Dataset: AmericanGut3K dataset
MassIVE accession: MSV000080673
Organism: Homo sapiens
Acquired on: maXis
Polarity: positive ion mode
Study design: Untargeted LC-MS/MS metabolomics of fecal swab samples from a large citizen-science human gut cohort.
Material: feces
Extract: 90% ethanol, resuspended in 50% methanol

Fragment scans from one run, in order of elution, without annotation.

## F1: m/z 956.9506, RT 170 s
[126.0544:9]
[167.0336:10]
[179.0338:6]
[186.0778:14]
[204.0839:15]
[211.1417:11]
[215.0573:7]
[215.1394:13]
[256.0805:8]
[274.0916:100]
[275.0970:10]
[292.1025:62]
[293.1049:8]
[308.1972:9]
[409.2484:8]
[454.1599:8]
[584.8311:12]
[585.3336:9]
[730.3800:8]
[730.8831:10]
[751.4370:11]
[752.4408:7]

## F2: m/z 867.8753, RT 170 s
[121.0286:10]
[126.0555:8]
[138.0556:8]
[167.0313:19]
[171.1109:7]
[178.0489:8]
[179.0331:10]
[197.0448:19]
[199.1069:9]
[204.0868:21]
[231.0956:6]
[256.0784:8]
[274.0920:100]
[292.1015:71]
[293.1107:11]
[444.2452:27]
[495.1798:7]
[518.2933:6]
[545.2936:13]
[722.8242:6]
[787.4253:16]
[788.4160:9]

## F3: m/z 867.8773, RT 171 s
[121.0280:8]
[167.0342:14]
[171.1128:7]
[178.0486:5]
[181.0950:12]
[197.0439:7]
[199.1063:10]
[204.0863:13]
[231.0957:5]
[256.0801:9]
[274.0909:100]
[275.0961:9]
[292.1021:87]
[427.2183:6]
[444.2383:6]
[445.2462:6]
[454.1584:6]
[495.1810:6]
[545.2895:7]
[657.2464:6]
[787.4199:24]
[788.4298:10]

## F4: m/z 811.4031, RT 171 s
[126.0554:31]
[144.0648:14]
[168.0601:15]
[183.1499:35]
[186.0726:18]
[204.0849:52]
[211.1455:21]
[214.0669:14]
[215.1342:21]
[274.0931:100]
[275.0937:21]
[292.1011:60]
[293.1056:27]
[308.1950:36]
[391.2322:14]
[495.1852:49]
[584.8401:26]
[585.3278:37]
[585.8292:18]
[618.2210:17]
[638.3583:20]
[752.4539:23]

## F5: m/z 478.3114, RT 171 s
[87.0434:3]
[89.0590:46]
[90.0625:3]
[131.0694:2]
[133.0852:47]
[134.0888:2]
[177.1111:22]
[178.1147:2]
[221.1378:6]
[239.1497:2]
[265.1640:3]
[283.1766:2]
[309.1881:3]
[327.2005:1]
[353.2183:2]
[371.2257:2]
[415.2508:3]
[459.2794:100]
[460.2828:23]
[461.2854:5]
[476.3062:50]
[478.3134:2]

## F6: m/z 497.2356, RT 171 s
[106.0643:1]
[151.0931:2]
[155.0656:2]
[159.0932:2]
[160.0424:2]
[165.0249:1]
[166.0817:1]
[194.7785:1]
[213.1205:2]
[220.0603:1]
[249.1089:2]
[264.0954:2]
[273.0468:1]
[292.0943:1]
[380.0930:1]
[407.9560:2]
[452.2075:2]
[453.2038:1]
[459.2763:2]
[494.1049:1]
[495.2523:3]
[497.2334:100]

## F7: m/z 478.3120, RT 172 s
[87.0432:2]
[89.0590:32]
[90.0627:1]
[131.0691:2]
[133.0851:37]
[134.0891:3]
[175.0957:2]
[177.1113:21]
[178.1146:1]
[221.1377:7]
[265.1638:4]
[283.1747:2]
[309.1894:3]
[327.2004:2]
[353.2146:1]
[371.2287:3]
[415.2546:3]
[459.2796:100]
[460.2827:23]
[461.2848:5]
[476.3064:56]
[478.3096:3]

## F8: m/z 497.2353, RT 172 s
[107.0439:1]
[133.0448:1]
[139.0802:1]
[204.0809:1]
[207.0564:1]
[210.0820:1]
[254.1015:1]
[264.0917:1]
[287.1201:1]
[288.1212:1]
[292.0962:2]
[319.1865:1]
[324.1266:1]
[334.1824:1]
[340.0710:1]
[359.1328:1]
[452.1920:1]
[459.2685:1]
[480.1861:1]
[494.0930:1]
[495.2396:17]
[497.2361:100]

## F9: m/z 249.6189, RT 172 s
[126.0435:6]
[145.0166:21]
[148.0540:7]
[152.0031:10]
[152.0584:8]
[157.0519:7]
[160.0590:6]
[161.0635:26]
[163.0279:21]
[174.0762:7]
[183.0759:31]
[185.0721:8]
[186.0582:5]
[189.0417:21]
[196.0824:20]
[205.0896:42]
[207.0543:46]
[208.0542:5]
[218.1019:14]
[227.1021:100]
[228.1015:12]
[233.0683:22]

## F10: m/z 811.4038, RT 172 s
[121.0286:13]
[126.0561:21]
[144.0649:10]
[167.1210:8]
[172.0620:8]
[183.1486:11]
[186.0733:11]
[197.0387:14]
[204.0865:31]
[205.0892:10]
[215.1364:10]
[274.0605:7]
[274.0914:100]
[275.0927:11]
[292.1013:46]
[366.1390:11]
[495.1777:16]
[520.3160:7]
[584.8347:30]
[657.2391:8]
[658.2437:9]
[751.4308:10]

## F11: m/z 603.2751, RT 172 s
[143.0831:8]
[170.0605:9]
[198.0906:24]
[210.1141:8]
[213.1238:21]
[230.1169:8]
[250.1213:8]
[254.0737:6]
[264.1203:14]
[279.1690:25]
[357.1805:100]
[358.1836:34]
[387.1844:8]
[405.1989:35]
[423.2136:14]
[424.2166:11]
[426.1753:8]
[567.2565:27]
[568.2620:11]
[585.2729:30]
[586.2693:14]
[603.2747:50]

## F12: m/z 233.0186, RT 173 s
[95.0482:2]
[96.0450:2]
[101.0234:2]
[110.0591:2]
[114.0395:2]
[134.1000:2]
[137.8750:1]
[137.9628:2]
[138.0000:10]
[138.1450:2]
[161.0630:2]
[165.0106:48]
[166.0168:5]
[167.0063:6]
[182.0601:3]
[184.0474:1]
[213.8945:1]
[214.0820:2]
[215.0081:34]
[216.0122:12]
[217.0011:1]
[233.0184:100]

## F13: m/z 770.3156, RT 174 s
[121.0266:14]
[138.0556:7]
[141.0551:6]
[144.0649:8]
[167.0352:16]
[168.0622:8]
[197.0418:12]
[198.0506:6]
[204.0869:7]
[214.0706:7]
[217.0834:6]
[245.1249:8]
[256.0841:12]
[274.0915:100]
[275.0938:13]
[292.1015:47]
[293.1053:10]
[348.1715:6]
[445.2305:14]
[473.6778:6]
[592.2971:26]
[593.2992:11]

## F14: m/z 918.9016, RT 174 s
[121.0270:17]
[126.0556:10]
[167.0351:33]
[181.0965:8]
[199.1070:12]
[203.1008:16]
[204.0877:9]
[211.1446:8]
[214.0718:8]
[231.0926:8]
[234.1036:10]
[256.0796:20]
[274.0895:99]
[292.1017:100]
[293.1057:13]
[294.1858:15]
[310.1155:8]
[454.1527:17]
[545.2912:33]
[546.2854:17]
[772.8525:16]
[888.4649:33]

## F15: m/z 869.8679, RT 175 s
[167.0341:11]
[179.0316:16]
[186.0751:8]
[197.0423:9]
[198.0453:7]
[217.1189:12]
[256.0811:12]
[274.0906:100]
[275.0955:14]
[292.1026:59]
[293.1076:6]
[296.1241:6]
[314.1307:10]
[399.2235:7]
[461.2050:10]
[462.1959:7]
[546.2911:12]
[574.2899:20]
[575.2885:11]
[657.2439:6]
[790.3948:25]
[791.3948:8]

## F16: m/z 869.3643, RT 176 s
[121.0259:6]
[167.0325:9]
[179.0357:10]
[196.0592:9]
[197.0423:19]
[204.0860:9]
[217.1188:23]
[256.0786:8]
[274.0905:100]
[275.0973:20]
[292.1028:76]
[293.1073:9]
[296.1229:6]
[314.1377:8]
[454.1528:10]
[461.1995:8]
[462.2037:9]
[497.2461:7]
[574.2756:7]
[576.2923:8]
[790.3942:12]
[791.4045:12]

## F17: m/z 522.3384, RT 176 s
[87.0442:3]
[89.0590:31]
[90.0631:2]
[131.0691:2]
[133.0851:36]
[134.0879:3]
[154.0680:2]
[175.0945:2]
[177.1109:20]
[178.1143:2]
[221.1378:7]
[265.1640:4]
[309.1879:2]
[353.2168:1]
[371.2263:1]
[415.2517:2]
[459.2761:3]
[503.3062:100]
[504.3094:21]
[505.3111:5]
[520.3329:97]
[522.3358:6]

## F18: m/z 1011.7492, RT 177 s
[167.0356:12]
[172.0591:6]
[179.0359:14]
[186.0752:26]
[197.0454:7]
[204.0881:14]
[214.0742:6]
[238.0701:6]
[245.1361:10]
[274.0934:100]
[275.0940:8]
[292.1012:71]
[293.1027:8]
[330.2123:6]
[366.1352:14]
[367.1390:6]
[433.1959:12]
[454.1597:7]
[495.1870:17]
[705.3937:8]
[706.3918:7]
[948.3219:7]

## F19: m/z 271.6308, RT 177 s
[93.1142:6]
[124.9893:6]
[145.0157:20]
[152.0583:7]
[161.0646:35]
[163.0271:17]
[174.0733:14]
[181.0368:15]
[182.0713:6]
[183.0803:19]
[187.0303:10]
[189.0418:28]
[196.0879:12]
[205.0926:20]
[207.0500:48]
[218.0974:13]
[227.1022:43]
[233.0669:34]
[240.1104:15]
[249.1159:100]
[250.1183:9]
[251.0787:43]

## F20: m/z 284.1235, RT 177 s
[92.0500:21]
[108.0431:21]
[130.0156:7]
[137.0344:6]
[146.1016:2]
[155.9846:3]
[156.0101:100]
[157.0212:3]
[163.1183:2]
[165.0668:4]
[179.0815:13]
[185.1220:2]
[194.0980:3]
[197.0863:4]
[219.0442:2]
[222.1213:2]
[223.0837:4]
[238.1138:5]
[241.0361:2]
[254.0805:2]
[266.1133:3]
[284.1232:40]

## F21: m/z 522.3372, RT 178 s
[87.0432:3]
[89.0589:40]
[90.0623:2]
[131.0686:2]
[133.0850:45]
[134.0876:2]
[154.0675:4]
[175.0961:2]
[177.1113:20]
[178.1136:2]
[221.1371:7]
[265.1648:4]
[283.1756:1]
[309.1883:2]
[353.2161:2]
[415.2523:2]
[459.2799:3]
[503.3056:100]
[504.3096:21]
[505.3143:5]
[520.3326:91]
[522.3377:5]

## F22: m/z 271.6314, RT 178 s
[108.0459:10]
[117.0465:9]
[145.0173:18]
[152.0566:9]
[154.0449:9]
[161.0640:35]
[163.0272:21]
[174.0674:9]
[183.0776:29]
[189.0455:17]
[204.0840:10]
[205.0900:9]
[207.0529:48]
[208.0609:17]
[224.1486:10]
[226.0696:9]
[227.0997:51]
[233.0660:32]
[249.1167:100]
[251.0820:42]
[252.0864:16]
[263.1220:11]

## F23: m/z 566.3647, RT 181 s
[87.0429:2]
[89.0592:23]
[131.0690:1]
[133.0850:26]
[134.0882:2]
[175.0962:1]
[177.1107:12]
[178.1138:1]
[221.1370:4]
[265.1625:3]
[309.1913:2]
[353.2151:2]
[459.2783:1]
[503.3055:1]
[547.3326:64]
[548.3351:17]
[549.3370:4]
[564.3585:100]
[566.3644:6]

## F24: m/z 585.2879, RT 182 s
[86.0953:2]
[106.0633:1]
[132.0979:1]
[155.0719:1]
[177.1102:1]
[181.0712:1]
[190.0254:1]
[193.1329:1]
[221.1133:1]
[256.1099:1]
[333.1701:1]
[344.1615:1]
[362.1651:1]
[443.2810:1]
[487.1622:1]
[498.5080:1]
[503.2137:1]
[507.2093:1]
[543.0544:1]
[565.2473:2]
[583.2784:1]
[585.2877:100]

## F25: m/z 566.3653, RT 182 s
[87.0432:2]
[89.0591:23]
[131.0700:1]
[133.0850:26]
[134.0898:2]
[177.1115:13]
[178.1142:1]
[221.1371:5]
[265.1628:2]
[283.1742:1]
[309.1904:2]
[353.2143:2]
[503.3065:1]
[547.3322:65]
[548.3352:18]
[549.3376:4]
[564.3588:100]
[566.3632:6]

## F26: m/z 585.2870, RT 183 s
[89.0610:1]
[213.1173:4]
[214.1353:1]
[274.0818:1]
[451.1773:1]
[525.2864:12]
[526.2975:4]
[582.6224:1]
[583.1981:1]
[583.2931:100]
[585.2883:65]

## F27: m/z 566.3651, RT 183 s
[87.0437:3]
[89.0590:30]
[90.0629:1]
[131.0687:1]
[133.0849:26]
[134.0872:2]
[175.0956:1]
[177.1114:14]
[178.1147:2]
[221.1364:3]
[265.1652:2]
[283.1738:1]
[293.1592:2]
[309.1852:2]
[353.2166:2]
[459.2808:1]
[503.3083:1]
[547.3324:62]
[548.3372:16]
[549.3380:3]
[564.3590:100]
[566.3611:6]

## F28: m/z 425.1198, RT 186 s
[170.0968:10]
[171.1048:8]
[172.1115:15]
[199.0980:6]
[200.1058:52]
[201.1103:7]
[202.0686:6]
[230.0616:6]
[231.0711:15]
[232.0786:86]
[233.0793:10]
[244.0959:38]
[245.1002:7]
[258.0556:5]
[260.0730:6]
[276.0677:91]
[277.0683:7]
[282.0619:5]
[292.0452:47]
[379.1125:6]
[381.1303:10]
[425.1199:100]

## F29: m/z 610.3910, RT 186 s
[87.0432:3]
[89.0591:25]
[90.0620:1]
[131.0675:1]
[133.0851:27]
[134.0877:2]
[177.1112:12]
[178.1148:1]
[221.1372:4]
[265.1658:1]
[309.1896:2]
[353.2128:1]
[397.2399:2]
[547.3260:1]
[591.3580:43]
[592.3618:12]
[593.3635:3]
[608.3851:100]
[610.3914:7]

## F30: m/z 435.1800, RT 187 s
[160.0458:3]
[173.0814:2]
[175.0959:9]
[176.1028:4]
[177.1121:13]
[178.0872:3]
[207.0691:5]
[217.0610:3]
[246.1701:73]
[247.1753:13]
[278.1433:80]
[279.1475:17]
[280.1375:6]
[292.2011:6]
[303.1597:2]
[306.1405:3]
[357.2004:3]
[391.1913:74]
[392.1889:11]
[432.6923:3]
[433.1752:4]
[435.1781:100]

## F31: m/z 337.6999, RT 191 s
[89.0586:79]
[133.0859:85]
[144.0754:60]
[163.0275:17]
[166.0899:100]
[177.1104:29]
[188.1052:36]
[189.0402:18]
[205.0960:15]
[207.0537:29]
[210.1149:29]
[218.0979:15]
[232.1279:31]
[233.0658:32]
[240.1102:14]
[251.0813:18]
[254.1468:14]
[262.1319:18]
[295.1062:15]
[315.1591:36]
[329.1877:37]
[329.6903:30]

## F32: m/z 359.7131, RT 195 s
[89.0584:100]
[133.0842:64]
[144.0774:44]
[155.0980:11]
[166.0888:81]
[175.0865:10]
[177.1114:28]
[178.1185:9]
[188.1057:34]
[189.0435:11]
[207.0504:16]
[210.1142:46]
[218.0960:9]
[233.0692:12]
[254.1432:21]
[277.0955:9]
[303.1118:9]
[340.2188:10]
[340.7144:9]
[347.1719:11]
[351.1989:33]
[351.7016:33]

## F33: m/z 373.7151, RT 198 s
[87.0417:10]
[89.0592:100]
[90.0621:7]
[103.0742:7]
[124.0800:7]
[131.0655:5]
[133.0848:60]
[134.0891:6]
[135.0935:5]
[144.0764:77]
[155.0984:7]
[166.0878:79]
[177.1101:21]
[188.1023:37]
[195.0914:5]
[200.1277:8]
[210.1169:17]
[217.1048:7]
[221.1394:17]
[232.1288:12]
[283.1683:6]
[284.1793:5]

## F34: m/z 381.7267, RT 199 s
[89.0590:100]
[107.0724:11]
[133.0860:81]
[144.0768:49]
[151.0672:9]
[166.0890:33]
[177.1107:41]
[188.1055:52]
[196.0834:8]
[210.1141:34]
[232.1284:35]
[233.0682:10]
[254.1393:24]
[276.1620:7]
[283.1757:9]
[359.1843:9]
[362.2294:9]
[362.7253:10]
[365.1471:9]
[373.2153:51]
[373.7158:12]
[380.2010:13]

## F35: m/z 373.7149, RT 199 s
[89.0584:100]
[90.0624:6]
[122.0653:9]
[129.1178:4]
[133.0841:55]
[135.1006:5]
[144.0765:64]
[166.0897:62]
[177.1096:22]
[183.1035:4]
[188.1034:45]
[203.0708:6]
[210.1135:7]
[211.1171:5]
[221.1397:8]
[228.0327:4]
[232.1248:12]
[265.1644:7]
[309.2093:5]
[328.2016:5]
[364.0903:4]
[372.1305:5]

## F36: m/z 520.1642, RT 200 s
[89.0582:40]
[133.0846:45]
[154.0670:100]
[155.0699:14]
[160.0423:16]
[173.0661:18]
[175.0963:14]
[177.1111:27]
[200.1145:14]
[219.1225:20]
[234.0434:18]
[305.1533:14]
[324.0661:14]
[342.0841:14]
[344.0818:28]
[410.1443:18]
[501.2837:22]
[501.7999:19]
[512.2793:41]
[518.1091:36]
[518.1761:20]
[520.1689:18]

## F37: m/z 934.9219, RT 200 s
[126.0544:7]
[143.0820:8]
[151.0363:9]
[167.0346:11]
[179.0359:14]
[186.0733:6]
[204.0866:7]
[217.1178:100]
[218.1169:9]
[245.1270:17]
[246.1279:8]
[247.1387:9]
[274.0904:55]
[275.0922:6]
[276.0948:6]
[292.1034:50]
[431.2596:6]
[575.3295:6]
[592.3057:6]
[705.3931:17]
[789.8898:6]
[921.5178:9]

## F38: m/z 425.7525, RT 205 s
[89.0582:100]
[124.0788:24]
[133.0832:94]
[144.0776:59]
[155.1078:14]
[160.0406:16]
[166.0885:56]
[177.1110:58]
[188.1014:60]
[199.1259:23]
[210.1183:27]
[221.1387:29]
[232.0764:32]
[232.1310:53]
[254.1446:25]
[265.1608:19]
[395.2283:15]
[406.7491:16]
[417.2414:88]
[417.7402:39]
[418.2472:16]
[424.1503:16]

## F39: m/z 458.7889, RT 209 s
[87.0447:6]
[89.0586:100]
[117.0887:6]
[124.0806:8]
[133.0849:76]
[144.0771:17]
[155.0991:14]
[166.0890:26]
[175.0964:5]
[177.1108:49]
[188.1024:21]
[199.1226:12]
[210.1142:12]
[221.1377:30]
[232.1269:11]
[243.1498:11]
[254.1422:7]
[265.1602:9]
[450.2790:12]
[450.7811:5]
[457.2331:10]
[458.7934:5]

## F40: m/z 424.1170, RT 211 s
[89.0585:10]
[111.0190:9]
[123.1145:6]
[128.0529:6]
[129.0308:9]
[133.0822:11]
[160.0388:35]
[172.0382:6]
[173.0673:9]
[174.0546:7]
[190.1014:10]
[205.1217:12]
[216.0756:10]
[217.0573:7]
[218.0474:8]
[331.0853:6]
[348.1050:18]
[388.7765:6]
[392.0914:100]
[393.0928:19]
[422.1870:11]
[422.2696:8]

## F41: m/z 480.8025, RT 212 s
[80.0546:8]
[89.0590:100]
[90.0628:6]
[107.0689:4]
[124.0791:5]
[131.0697:5]
[133.0854:83]
[144.0763:10]
[155.0992:15]
[166.0914:18]
[175.0957:6]
[177.1095:36]
[188.1031:19]
[199.1250:25]
[210.1170:9]
[221.1393:30]
[243.1550:9]
[254.1417:5]
[265.1627:6]
[327.2101:4]
[353.2125:5]
[479.2512:14]

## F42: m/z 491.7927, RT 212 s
[87.0448:31]
[89.0592:100]
[133.0850:91]
[144.0766:23]
[166.0896:53]
[177.1113:66]
[188.1037:55]
[193.0490:34]
[199.1274:14]
[210.1154:34]
[221.1366:46]
[232.1296:36]
[243.1518:14]
[254.1431:38]
[265.1644:16]
[461.2704:14]
[472.2859:31]
[472.7876:14]
[480.8052:27]
[483.2793:83]
[483.7847:35]
[484.2808:14]

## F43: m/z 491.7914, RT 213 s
[89.0590:63]
[102.0655:9]
[133.0852:97]
[149.0213:21]
[166.0925:15]
[177.1109:45]
[178.1154:9]
[188.1042:15]
[193.0482:100]
[194.0550:9]
[210.1173:46]
[221.1387:24]
[232.1277:24]
[254.1406:22]
[295.6908:10]
[429.1255:10]
[472.2883:15]
[475.2199:17]
[480.7987:28]
[483.2802:33]
[483.7810:30]
[484.2809:11]

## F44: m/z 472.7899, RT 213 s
[80.0544:10]
[89.0594:75]
[90.0619:6]
[102.0676:9]
[106.0626:5]
[117.0882:5]
[131.0704:6]
[133.0849:100]
[155.0977:16]
[174.0517:6]
[177.1118:47]
[193.0473:18]
[199.1037:6]
[199.1275:8]
[221.1357:20]
[229.1562:10]
[243.1036:5]
[247.0865:7]
[265.1666:9]
[369.1528:6]
[471.2545:6]
[472.7836:7]

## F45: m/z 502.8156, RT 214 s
[87.0450:15]
[89.0588:100]
[90.0626:6]
[124.0797:5]
[131.0713:6]
[133.0852:98]
[144.0698:9]
[146.0914:5]
[155.0983:12]
[166.0889:19]
[177.1115:62]
[183.0910:5]
[188.1015:18]
[199.1268:17]
[210.1146:17]
[221.1378:26]
[232.1277:9]
[243.1503:11]
[265.1626:6]
[327.2020:7]
[491.2733:5]
[501.2582:38]

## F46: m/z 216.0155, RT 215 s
[122.0575:3]
[137.0165:3]
[154.0663:4]
[156.1695:3]
[165.0110:18]
[166.0173:25]
[167.0232:4]
[168.0118:2]
[168.1326:3]
[170.0989:8]
[175.0605:3]
[184.1050:4]
[197.1545:4]
[198.1844:52]
[199.1887:6]
[200.1079:3]
[201.0850:2]
[201.1131:2]
[210.0936:5]
[216.0162:100]

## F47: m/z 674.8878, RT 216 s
[89.0588:100]
[106.0632:19]
[133.0858:97]
[160.0388:13]
[177.1126:87]
[183.0775:13]
[195.1260:17]
[221.1363:19]
[225.0403:14]
[261.1290:15]
[272.1629:14]
[349.1802:14]
[415.2751:15]
[437.2397:20]
[481.2563:21]
[655.3865:18]
[663.8992:18]
[664.4042:21]
[666.3757:76]
[666.8745:46]
[667.3708:25]
[674.8820:60]

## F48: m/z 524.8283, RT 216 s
[89.0586:79]
[102.0681:9]
[131.0677:10]
[133.0854:100]
[134.0876:6]
[144.0758:17]
[155.0967:14]
[166.0896:20]
[177.1111:63]
[178.1135:7]
[188.1024:16]
[199.1240:14]
[210.1166:10]
[221.1373:25]
[232.1299:12]
[243.1507:17]
[254.1417:8]
[265.1649:14]
[309.1890:12]
[516.3190:7]
[523.2764:30]
[524.8294:6]

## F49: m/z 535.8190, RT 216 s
[89.0585:33]
[133.0859:52]
[144.0773:13]
[149.0235:9]
[156.0813:8]
[166.0906:8]
[177.1112:21]
[183.0911:26]
[184.0750:100]
[185.0770:11]
[188.1022:14]
[193.0488:26]
[210.1153:10]
[221.1375:14]
[254.1430:8]
[333.1291:10]
[358.1383:15]
[519.2485:8]
[524.8323:13]
[525.3333:13]
[527.3080:33]
[527.8099:20]

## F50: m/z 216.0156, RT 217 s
[85.0612:4]
[95.0826:6]
[137.0115:8]
[156.1775:5]
[165.0103:4]
[166.0180:12]
[166.1022:4]
[167.0191:6]
[168.1723:4]
[169.0928:7]
[169.1414:4]
[193.1152:6]
[198.1844:100]
[212.9531:4]
[216.0141:53]

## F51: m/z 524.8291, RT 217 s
[89.0593:90]
[124.0801:9]
[133.0850:100]
[134.0892:7]
[144.0753:14]
[155.0995:10]
[166.0886:15]
[175.0961:8]
[177.1113:63]
[188.1019:13]
[199.1253:11]
[210.1156:14]
[221.1373:32]
[232.1283:14]
[243.1524:16]
[254.1431:11]
[265.1641:13]
[353.2171:8]
[516.3168:12]
[516.8162:10]
[523.2733:21]
[524.8347:6]

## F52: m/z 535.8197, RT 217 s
[89.0592:70]
[133.0843:53]
[149.0226:23]
[177.1121:22]
[183.0904:18]
[184.0750:75]
[188.1012:15]
[193.0485:100]
[194.0540:14]
[210.1173:21]
[221.1370:18]
[232.1293:11]
[276.1604:10]
[333.1252:20]
[358.1385:23]
[519.2443:41]
[520.2438:14]
[524.8256:24]
[527.3087:39]
[527.8069:16]
[528.3055:11]
[535.8190:22]

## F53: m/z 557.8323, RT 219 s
[89.0591:86]
[133.0849:100]
[144.0775:15]
[166.0898:28]
[177.1102:45]
[188.1032:18]
[210.1161:28]
[221.1382:23]
[254.1404:15]
[265.1638:14]
[276.1530:13]
[298.1676:21]
[309.1913:12]
[538.3260:15]
[546.8445:38]
[547.3422:31]
[549.3202:51]
[549.8261:61]
[550.3205:13]
[555.2064:12]
[555.3542:15]
[557.8311:87]

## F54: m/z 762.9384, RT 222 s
[89.0590:83]
[133.0854:88]
[155.0716:15]
[157.0826:17]
[175.0940:19]
[177.1094:24]
[277.0920:19]
[349.1914:18]
[371.2273:24]
[393.2078:26]
[419.2309:21]
[481.2646:26]
[525.2820:29]
[751.9474:41]
[752.4461:23]
[752.9564:30]
[754.4289:63]
[754.9212:62]
[755.4301:29]
[760.4641:28]
[760.9652:32]
[762.9429:100]

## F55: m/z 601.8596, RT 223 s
[89.0588:64]
[102.0683:12]
[133.0854:100]
[134.0890:9]
[144.0762:23]
[166.0896:12]
[177.1105:24]
[188.1046:27]
[210.1163:19]
[221.1379:21]
[232.1315:8]
[254.1420:19]
[265.1628:13]
[590.8664:35]
[591.3785:23]
[592.3716:8]
[593.3409:37]
[593.8477:22]
[594.3484:11]
[599.3801:23]
[599.8873:27]
[601.8578:86]

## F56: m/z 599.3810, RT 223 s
[89.0591:100]
[102.0687:12]
[133.0840:75]
[144.0762:27]
[166.0890:19]
[177.1109:70]
[188.1016:15]
[210.1162:31]
[221.1376:31]
[232.1289:20]
[243.1531:16]
[254.1400:16]
[276.1544:15]
[317.7082:11]
[582.3620:21]
[590.8669:81]
[591.3645:38]
[591.8640:15]
[592.3763:12]
[593.3445:59]
[593.8475:29]
[599.3821:55]

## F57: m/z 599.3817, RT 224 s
[89.0596:100]
[103.0391:27]
[133.0850:67]
[144.0781:24]
[166.0876:34]
[177.1131:59]
[178.1178:11]
[188.1032:13]
[221.1391:33]
[230.1616:15]
[232.1268:20]
[243.1600:14]
[254.1428:24]
[276.1628:13]
[320.1899:19]
[323.1690:10]
[582.8651:12]
[590.8740:42]
[591.3647:16]
[593.3439:41]
[593.8548:14]
[599.3886:43]

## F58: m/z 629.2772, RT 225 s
[177.1084:2]
[184.0754:6]
[193.0464:5]
[217.0640:2]
[221.1362:2]
[242.1140:2]
[248.1351:2]
[249.0465:2]
[358.1234:2]
[363.9159:2]
[402.1820:2]
[463.2509:2]
[609.3049:2]
[609.6935:2]
[625.8318:2]
[626.2261:2]
[626.3513:100]
[626.7936:2]
[626.8522:60]
[627.1024:2]
[627.3525:19]
[629.2783:75]

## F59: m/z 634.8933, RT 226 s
[89.0586:100]
[131.0726:10]
[133.0835:99]
[134.0863:12]
[144.0789:15]
[155.0987:9]
[166.0902:17]
[177.1114:55]
[199.1304:9]
[210.1169:12]
[221.1370:20]
[232.1294:16]
[243.1482:14]
[252.1668:7]
[265.1641:13]
[276.1556:20]
[295.6879:13]
[626.3903:14]
[632.3694:7]
[632.8665:10]
[633.3388:33]
[634.8970:37]

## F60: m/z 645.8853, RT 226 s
[89.0587:63]
[124.0793:7]
[133.0861:59]
[144.0751:19]
[175.0960:7]
[177.1112:34]
[178.1184:9]
[188.0990:8]
[221.1402:10]
[232.1315:9]
[264.0916:8]
[276.1531:15]
[634.8934:42]
[635.3990:30]
[635.8911:25]
[637.3730:42]
[637.8735:28]
[638.3680:11]
[643.2654:8]
[643.4119:49]
[643.9091:29]
[645.8849:100]

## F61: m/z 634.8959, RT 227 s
[80.0529:8]
[89.0590:59]
[102.0669:12]
[124.0794:18]
[133.0853:100]
[134.0875:8]
[144.0771:19]
[177.1108:53]
[188.1031:10]
[210.1161:16]
[221.1381:31]
[232.1291:20]
[243.1504:20]
[254.1447:11]
[265.1643:24]
[309.1903:8]
[317.7067:13]
[397.2426:12]
[626.3842:11]
[631.8594:10]
[633.3418:27]
[634.8917:28]

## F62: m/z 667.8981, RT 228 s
[89.0594:63]
[133.0844:64]
[134.0888:8]
[149.0222:10]
[166.0881:12]
[177.1098:24]
[193.0488:48]
[221.1379:17]
[222.0973:9]
[232.1277:14]
[254.1406:7]
[281.1065:8]
[295.6978:7]
[651.3226:11]
[656.9113:24]
[657.4101:20]
[657.9115:13]
[659.3858:34]
[659.8875:22]
[665.4250:53]
[665.9202:33]
[667.8978:100]

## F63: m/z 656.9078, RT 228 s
[87.0415:9]
[89.0591:73]
[117.0878:10]
[131.0695:12]
[133.0861:100]
[134.0893:16]
[146.0938:13]
[155.0953:9]
[160.0404:11]
[177.1114:55]
[188.1003:13]
[221.1358:22]
[232.1300:18]
[254.1420:26]
[265.1599:15]
[295.6898:11]
[309.1860:13]
[397.2365:8]
[648.3943:11]
[653.8862:10]
[655.3558:22]
[656.9103:32]
